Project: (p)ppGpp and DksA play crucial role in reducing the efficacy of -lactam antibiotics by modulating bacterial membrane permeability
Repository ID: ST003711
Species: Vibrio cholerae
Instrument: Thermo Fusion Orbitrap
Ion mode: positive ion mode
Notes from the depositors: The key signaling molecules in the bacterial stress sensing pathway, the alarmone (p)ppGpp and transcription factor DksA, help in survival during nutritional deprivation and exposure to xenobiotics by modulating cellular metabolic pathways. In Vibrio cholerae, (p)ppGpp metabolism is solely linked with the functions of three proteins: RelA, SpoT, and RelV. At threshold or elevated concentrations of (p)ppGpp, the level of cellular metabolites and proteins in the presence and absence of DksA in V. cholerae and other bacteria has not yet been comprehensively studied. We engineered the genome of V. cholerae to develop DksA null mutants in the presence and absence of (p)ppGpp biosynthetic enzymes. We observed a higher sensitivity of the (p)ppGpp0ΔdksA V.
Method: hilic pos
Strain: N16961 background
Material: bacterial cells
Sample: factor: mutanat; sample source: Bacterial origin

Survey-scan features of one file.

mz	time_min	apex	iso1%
116.053	8.03	6.9e3	-
402.702	8.03	6.7e3	-
418.773	8.03	6.4e3	-
366.725	8.06	1.5e4	-
133.134	8.06	1.3e4	-
466.681	8.06	5.8e3	-
230.810	8.06	5.7e3	-
328.769	8.09	1.3e4	-
101.096	8.09	8.2e3	-
611.185	8.09	6.8e3	-
382.796	8.09	6.0e3	-
310.764	8.12	1.9e4	-
83.061	8.12	1.4e4	-
344.743	8.12	1.2e4	-
86.097	8.12	1.0e4	-
198.876	8.12	9.6e3	-
468.679	8.12	7.1e3	-
137.107	8.12	5.8e3	-
358.770	8.15	8.5e3	-
392.749	8.15	7.9e3	-
270.810	8.21	1.7e4	-
214.850	8.21	1.2e4	-
364.733	8.21	1.0e4	-
294.855	8.21	8.5e3	-
353.222	8.21	6.7e3	-
323.299	8.21	6.5e3	-
216.226	8.21	5.9e3	-
234.834	8.24	2.0e4	-
332.811	8.24	9.7e3	-
350.757	8.24	9.0e3	-
434.747	8.24	7.6e3	-
484.254	8.24	7.4e3	-
111.092	8.24	6.2e3	-
144.102	8.24	6.2e3	-
108.081	8.24	6.0e3	-
492.705	8.24	5.8e3	-
90.111	8.27	1.1e4	-
161.129	8.27	1.0e4	-
298.993	8.27	6.6e3	-
124.024	8.27	6.5e3	-
393.286	8.29	5.7e4	-
334.303	8.29	7.4e3	-
306.787	8.32	1.0e4	-
110.071	8.32	5.9e3	-
115.087	8.35	1.2e4	-
304.743	8.35	1.0e4	-
306.243	8.35	7.3e3	-
684.203	8.35	6.9e3	-
133.097	8.38	2.2e4	-
116.071	8.38	2.1e4	-
195.123	8.38	8.2e3	-
74.097	8.41	5.6e4	-
85.076	8.41	9.2e3	-
308.784	8.41	7.7e3	-
118.086	8.44	2.2e4	-
260.197	8.44	1.5e4	-
145.134	8.44	8.5e3	-
191.104	8.44	6.1e3	-
174.896	8.47	3.8e4	-
336.949	8.47	6.5e3	-
130.086	8.50	7.5e4	-
102.091	8.50	6.2e4	-
128.071	8.50	2.0e4	-
280.983	8.50	1.9e4	-
296.957	8.50	1.7e4	-
100.076	8.50	1.5e4	-
207.051	8.50	9.8e3	-
354.916	8.50	9.7e3	-
356.913	8.50	8.2e3	-
416.915	8.50	6.9e3	-
282.981	8.50	6.3e3	-
338.942	8.50	6.1e3	-
84.081	8.53	4.3e4	-
99.092	8.53	1.8e4	-
129.102	8.53	9.3e3	-
223.025	8.53	7.3e3	-
265.009	8.53	7.0e3	-
191.139	8.56	2.4e4	-
189.160	8.56	1.3e4	-
297.058	8.56	1.1e4	-
197.101	8.56	7.0e3	-
70.065	8.59	2.2e4	-
213.075	8.59	1.6e4	-
235.057	8.59	7.0e3	-
251.031	8.59	6.5e3	-
310.829	8.59	5.9e3	-
174.112	8.59	5.9e3	-
173.103	8.59	5.8e3	-
96.045	8.59	5.7e3	-
127.098	8.62	5.9e4	-
112.087	8.62	2.1e4	-
232.166	8.62	1.1e4	-
129.114	8.62	9.9e3	-
145.108	8.62	9.2e3	-
146.092	8.65	8.2e3	-
103.123	8.65	6.0e3	-
568.635	8.65	5.8e3	-
128.082	8.65	5.8e3	-
137.046	8.71	1.3e4	-
98.071	8.71	9.5e3	-
